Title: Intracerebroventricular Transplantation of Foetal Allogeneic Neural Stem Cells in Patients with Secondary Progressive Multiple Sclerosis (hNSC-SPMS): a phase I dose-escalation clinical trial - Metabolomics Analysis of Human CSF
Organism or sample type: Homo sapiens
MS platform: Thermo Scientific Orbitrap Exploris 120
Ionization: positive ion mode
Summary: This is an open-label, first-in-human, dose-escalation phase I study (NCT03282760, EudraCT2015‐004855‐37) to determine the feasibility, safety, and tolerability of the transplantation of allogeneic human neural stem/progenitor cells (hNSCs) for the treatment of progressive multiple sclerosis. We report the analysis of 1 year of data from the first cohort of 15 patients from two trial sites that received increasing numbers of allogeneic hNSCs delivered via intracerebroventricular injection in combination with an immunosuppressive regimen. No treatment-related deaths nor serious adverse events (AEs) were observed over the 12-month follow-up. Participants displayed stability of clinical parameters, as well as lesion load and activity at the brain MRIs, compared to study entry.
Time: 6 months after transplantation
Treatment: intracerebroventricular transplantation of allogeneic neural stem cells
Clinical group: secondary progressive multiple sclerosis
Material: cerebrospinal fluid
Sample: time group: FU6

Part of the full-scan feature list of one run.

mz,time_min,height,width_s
99.055,2.17,3.3e5,2
176.107,2.17,2.8e5,1
645.187,2.17,1.5e5,3
255.232,2.17,1.4e5,7
398.341,2.17,1.3e5,5
640.231,2.17,9.9e4,3
393.298,2.17,8.9e4,3
946.200,2.17,7.8e4,3
123.079,2.17,7.5e4,2
359.029,2.17,7.2e4,2
406.840,2.17,6.6e4,4
480.158,2.17,5.6e4,4
307.188,2.17,4.5e4,10
704.212,2.17,3.7e4,4
173.165,2.17,6.7e5,1
489.071,2.17,6.2e5,2
327.008,2.17,4.7e5,1
329.005,2.17,4.0e5,1
431.068,2.17,2.6e5,3
331.002,2.17,1.3e5,1
384.325,2.17,8.3e4,3
945.200,2.17,7.3e4,4
183.988,2.17,6.4e4,1
339.214,2.17,5.5e4,3
692.835,2.17,5.1e4,11
335.219,2.17,4.7e4,9
130.533,2.18,1.9e5,8
407.346,2.18,1.6e5,3
118.528,2.18,1.3e5,4
99.014,2.18,1.2e5,3
449.079,2.18,9.0e4,2
90.008,2.18,8.3e4,4
111.522,2.18,7.3e4,4
780.193,2.18,4.4e4,1
209.154,2.18,4.4e5,1
398.241,2.18,3.8e5,1
393.286,2.18,3.4e5,1
88.509,2.18,8.7e4,4
229.068,2.18,7.0e4,2
263.162,2.18,3.9e4,3
235.130,2.19,3.2e5,1
641.156,2.19,2.0e5,2
259.125,2.19,1.5e5,1
119.086,2.19,6.5e5,1
235.069,2.19,6.4e5,1
135.080,2.19,6.3e5,1
165.076,2.19,5.5e5,1
276.096,2.19,4.5e5,1
446.254,2.19,2.6e5,1
494.254,2.19,2.1e5,1
119.087,2.19,2.0e5,1
483.249,2.19,2.0e5,1
135.079,2.19,1.4e5,1
839.419,2.19,8.9e4,2
668.178,2.19,8.5e4,4
254.585,2.19,6.8e4,1
89.008,2.19,6.4e4,5
356.069,2.20,6.6e5,1
357.067,2.20,5.2e5,1
867.372,2.20,3.8e5,1
391.092,2.20,3.6e5,1
408.118,2.20,2.6e5,1
266.139,2.20,1.9e5,1
374.079,2.20,1.9e5,1
515.136,2.20,1.8e5,2
375.077,2.20,1.5e5,1
249.206,2.20,1.3e5,1
151.112,2.20,1.1e5,1
256.582,2.20,1.1e5,1
777.132,2.20,1.0e5,1
244.074,2.20,9.6e4,1
211.169,2.20,6.1e4,1
67.042,2.20,6.0e4,2
554.273,2.20,4.8e4,1
271.188,2.20,6.3e5,1
889.233,2.20,2.5e5,11
573.168,2.20,2.0e5,2
435.055,2.20,1.7e5,2
243.522,2.20,1.7e5,1
495.152,2.20,1.3e5,2
667.177,2.20,1.1e5,25
69.045,2.20,9.1e4,2
473.265,2.20,8.7e4,2
77.999,2.20,8.3e4,5
537.119,2.20,7.4e4,1
642.160,2.20,6.1e4,1
174.128,2.20,1.5e5,8
227.200,2.20,8.9e4,2
892.232,2.20,8.1e4,11
100.112,2.20,7.8e4,6
95.061,2.20,7.4e4,6
255.196,2.20,5.9e4,2
80.050,2.21,2.3e5,5
172.170,2.21,1.6e5,1
929.266,2.21,1.4e5,4
171.138,2.21,1.2e5,2
313.237,2.21,4.8e4,2
105.954,2.21,3.7e4,3
185.136,2.21,6.7e5,1
167.125,2.21,4.0e5,1
423.199,2.21,3.7e5,1
216.923,2.21,2.9e5,14
481.061,2.21,9.3e4,3
88.076,2.21,6.7e4,6
284.910,2.21,4.0e4,6
413.288,2.22,4.1e5,1
298.347,2.22,1.9e5,2
891.232,2.22,1.6e5,13
704.193,2.22,1.2e5,4
99.014,2.22,9.7e4,4
945.200,2.22,9.6e4,5
373.295,2.22,8.8e4,2
221.099,2.22,4.9e4,1
383.259,2.22,4.8e4,1
745.154,2.22,3.8e4,3
420.885,2.22,9.5e4,5
201.185,2.22,9.2e4,1
209.946,2.22,6.5e4,5
858.187,2.22,4.3e4,3
343.267,2.22,3.9e4,1
188.092,2.23,6.8e5,1
114.074,2.23,5.9e5,2
167.055,2.23,2.3e5,1
149.045,2.23,1.8e5,1
190.071,2.23,1.1e5,2
710.149,2.23,9.9e4,5
947.199,2.23,7.9e4,5
189.092,2.23,7.2e4,1
797.162,2.23,6.8e4,3
251.164,2.23,4.9e4,1
179.107,2.23,2.1e5,1
137.133,2.23,1.8e5,1
305.172,2.23,1.6e5,1
397.333,2.23,4.7e4,3
804.265,2.23,4.6e4,3
508.857,2.23,4.3e4,4
459.329,2.23,4.0e4,3
111.522,2.24,7.9e4,2
669.156,2.24,6.3e4,4
172.956,2.24,4.9e4,7
950.286,2.24,3.7e4,2
124.087,2.24,6.5e5,1
83.060,2.24,5.7e5,1
87.092,2.24,1.6e5,1
126.103,2.24,1.5e5,4
709.148,2.24,1.3e5,5
372.882,2.24,9.5e4,4
440.869,2.24,9.1e4,5
122.071,2.24,8.2e4,4
946.200,2.24,8.2e4,5
153.113,2.24,7.1e4,4
333.065,2.24,5.8e4,1
149.082,2.24,4.5e4,2
451.209,2.25,3.0e5,1
369.261,2.25,2.3e5,2
329.269,2.25,1.4e5,1
423.199,2.25,1.4e5,2
435.178,2.25,1.3e5,1
111.092,2.25,1.2e5,4
411.272,2.25,8.3e4,3
429.227,2.25,6.0e4,1
136.087,2.25,5.1e4,4
415.303,2.25,4.9e4,3
371.277,2.25,4.4e4,4
112.528,2.25,3.8e4,3
112.519,2.25,3.7e4,4
278.209,2.25,3.6e4,1
212.201,2.25,3.2e5,1
934.223,2.25,2.0e5,11
786.147,2.25,8.7e4,5
780.192,2.25,8.6e4,6
446.254,2.25,8.1e4,1
90.008,2.25,7.0e4,3
711.147,2.25,5.0e4,5
94.045,2.25,3.7e4,3
385.201,2.25,2.0e5,1
952.303,2.25,6.3e4,3
152.995,2.25,5.4e4,9
281.138,2.26,2.8e5,1
505.087,2.26,1.2e5,3
243.084,2.26,5.5e4,1
257.115,2.26,3.5e5,1
235.133,2.26,1.8e5,1
785.147,2.26,1.2e5,5
810.599,2.26,6.9e4,7
541.108,2.26,4.9e4,1
124.087,2.27,5.3e5,2
281.051,2.27,2.5e5,1
159.969,2.27,2.0e5,2
322.078,2.27,2.0e5,1
390.994,2.27,1.5e5,1
180.990,2.27,1.4e5,2
140.068,2.27,1.4e5,2
369.012,2.27,1.3e5,1
186.981,2.27,8.7e4,9
410.016,2.27,8.6e4,1
138.995,2.27,7.2e4,2
458.982,2.27,7.2e4,1
181.988,2.27,6.4e4,2
183.986,2.27,6.1e4,1
207.032,2.27,5.7e4,1
80.948,2.27,5.3e4,2
835.667,2.27,5.2e4,4
503.087,2.27,4.6e4,3
833.651,2.27,4.3e4,4
139.963,2.27,4.1e4,2
371.327,2.27,3.9e4,2
224.063,2.27,6.9e5,1
298.082,2.27,6.9e5,1
299.062,2.27,5.2e5,1
337.105,2.27,2.1e5,1
170.096,2.27,2.0e5,3
338.074,2.27,1.9e5,1
339.072,2.27,1.6e5,1
315.093,2.27,1.3e5,1
332.120,2.27,1.1e5,1
329.230,2.27,1.1e5,2
300.061,2.27,8.5e4,1
417.282,2.27,5.2e4,2
541.027,2.27,3.6e4,3
367.246,2.28,5.7e5,2
236.110,2.28,2.6e5,1
179.154,2.28,1.7e5,1
327.253,2.28,1.3e5,3
373.256,2.28,7.7e4,1
252.120,2.28,5.5e4,1
345.264,2.28,4.9e4,2
402.358,2.28,1.2e5,4
433.047,2.28,1.1e5,1
307.188,2.28,8.5e4,3
415.037,2.28,7.3e4,3
68.994,2.28,6.0e4,12
113.071,2.29,5.2e5,1
124.087,2.29,3.8e5,1
299.258,2.29,2.1e5,1
277.177,2.29,1.7e5,1
90.008,2.29,7.3e4,2
129.128,2.29,7.3e4,1
132.531,2.29,5.5e4,9
237.185,2.29,4.8e4,2
264.035,2.29,4.9e5,1
361.233,2.29,4.5e5,1
391.091,2.29,4.0e5,1
135.003,2.29,2.6e5,2
429.220,2.29,2.1e5,1
281.248,2.29,1.0e5,1
534.980,2.29,4.4e4,1
495.022,2.29,4.2e4,2
284.549,2.29,2.1e5,1
523.098,2.29,1.7e5,1
195.102,2.29,1.7e5,1
481.061,2.29,1.5e5,1
435.055,2.29,1.4e5,1
512.998,2.29,1.1e5,1
845.113,2.29,7.7e4,2
840.158,2.29,6.7e4,3
745.154,2.29,5.6e4,1
554.025,2.29,5.6e4,1
209.154,2.30,4.1e5,1
558.135,2.30,3.8e5,1
323.123,2.30,1.6e5,1
199.169,2.30,9.2e4,2
109.023,2.30,3.2e5,5
182.009,2.30,2.9e5,1
110.521,2.30,1.2e5,5
111.522,2.30,8.4e4,5
373.081,2.30,5.9e4,3
119.014,2.30,5.4e4,3
510.168,2.30,4.6e4,1
98.014,2.30,4.5e4,8
403.361,2.30,4.3e4,4
110.522,2.31,4.5e5,6
299.062,2.31,2.1e5,2
225.043,2.31,1.4e5,1
205.017,2.31,1.2e5,7
159.969,2.31,1.2e5,3
99.014,2.31,1.1e5,4
935.221,2.31,8.1e4,9
322.078,2.31,7.7e4,2
519.029,2.31,6.1e4,1
280.531,2.31,4.6e4,1
843.156,2.31,3.7e4,5
83.060,2.31,5.9e5,2
315.093,2.31,3.5e5,1
509.074,2.31,3.1e5,1
140.082,2.31,2.9e5,2
355.070,2.31,2.6e5,2
87.092,2.31,2.0e5,1
123.079,2.31,1.9e5,2
128.118,2.31,1.8e5,2
101.071,2.31,1.3e5,2
126.103,2.31,1.3e5,2
111.092,2.31,1.1e5,2
260.018,2.31,9.8e4,1
857.186,2.31,9.7e4,3
691.044,2.31,9.3e4,1
97.076,2.31,7.3e4,3
112.087,2.31,6.7e4,3
101.035,2.31,6.0e4,2
503.066,2.31,5.3e4,1
99.092,2.31,4.3e4,3
108.068,2.31,4.2e4,2
357.067,2.31,4.1e4,2
176.106,2.31,3.8e4,2
276.159,2.32,5.7e5,1
473.040,2.32,2.5e5,1
347.183,2.32,1.9e5,1
451.058,2.32,1.4e5,1
468.084,2.32,8.2e4,1
946.200,2.32,7.3e4,6
852.230,2.32,5.9e4,2
101.108,2.32,3.6e4,9
372.882,2.32,8.2e4,5
427.089,2.33,9.0e4,1
952.304,2.33,3.9e4,5
485.113,2.33,3.2e5,1
357.049,2.33,3.0e5,1
945.200,2.33,8.7e4,6
358.048,2.33,6.0e4,1
480.157,2.33,5.8e4,2
359.028,2.33,5.0e4,1
359.046,2.33,5.0e4,2
163.991,2.33,4.9e4,7
213.142,2.33,4.0e4,8
327.214,2.34,1.8e5,9
440.869,2.34,7.1e4,5
947.199,2.34,6.7e4,6
398.340,2.34,3.6e4,6
429.089,2.34,6.2e5,1
407.183,2.34,5.3e5,1
455.160,2.34,1.2e5,1
555.079,2.34,6.6e4,1
449.164,2.34,2.4e5,1
393.261,2.34,7.8e4,4
178.068,2.34,5.7e4,1
171.095,2.35,1.7e5,1
332.331,2.35,1.6e5,5
717.133,2.35,1.1e5,2
147.984,2.35,7.1e4,8
361.558,2.35,6.1e4,3
653.125,2.35,5.0e4,3
671.127,2.35,4.8e4,2
716.194,2.35,4.7e4,3
442.259,2.35,4.9e5,1
397.201,2.35,4.4e5,1
124.087,2.35,3.2e5,1
113.071,2.35,3.2e5,2
440.243,2.35,2.4e5,1
99.055,2.35,2.2e5,2
83.060,2.35,1.8e5,2
263.128,2.35,1.2e5,1
123.079,2.35,1.0e5,2
119.086,2.35,7.1e4,1
435.157,2.35,6.9e4,1
556.860,2.35,5.4e4,6
972.165,2.35,4.6e4,3
382.071,2.35,4.1e4,3
153.113,2.35,4.1e4,2
644.190,2.36,4.4e5,2
649.146,2.36,1.6e5,3
595.137,2.36,1.5e5,2
912.198,2.36,1.3e5,5
431.298,2.36,7.5e4,2
197.154,2.36,6.6e4,1
80.050,2.36,2.5e5,6
913.198,2.36,1.3e5,4
123.964,2.36,6.9e4,8
382.316,2.36,3.6e4,2
209.154,2.37,4.0e5,1
387.272,2.37,1.7e5,1
243.136,2.37,1.5e5,1
579.106,2.37,8.5e4,2
343.246,2.37,3.1e5,1
145.986,2.37,1.4e5,6
330.180,2.37,1.3e5,1
211.109,2.37,1.2e5,1
294.264,2.37,5.4e4,1
261.131,2.37,5.2e4,22
709.091,2.37,5.0e4,3
299.219,2.38,4.4e5,1
249.185,2.38,4.0e5,1
610.184,2.38,9.8e4,5
352.898,2.38,9.5e4,13
235.169,2.38,4.3e5,1
241.177,2.38,3.1e5,1
540.890,2.38,1.6e5,7
472.902,2.38,1.3e5,8
87.092,2.38,9.2e4,3
128.118,2.38,8.5e4,2
939.596,2.38,8.2e4,2
488.873,2.38,7.1e4,8
255.193,2.38,6.1e4,1
126.103,2.38,5.5e4,2
111.092,2.38,5.0e4,2
499.905,2.38,4.1e4,9
343.224,2.38,4.1e4,2
508.857,2.38,3.9e4,6
692.835,2.38,3.7e4,7
487.092,2.38,3.4e5,1
355.284,2.38,2.7e5,1
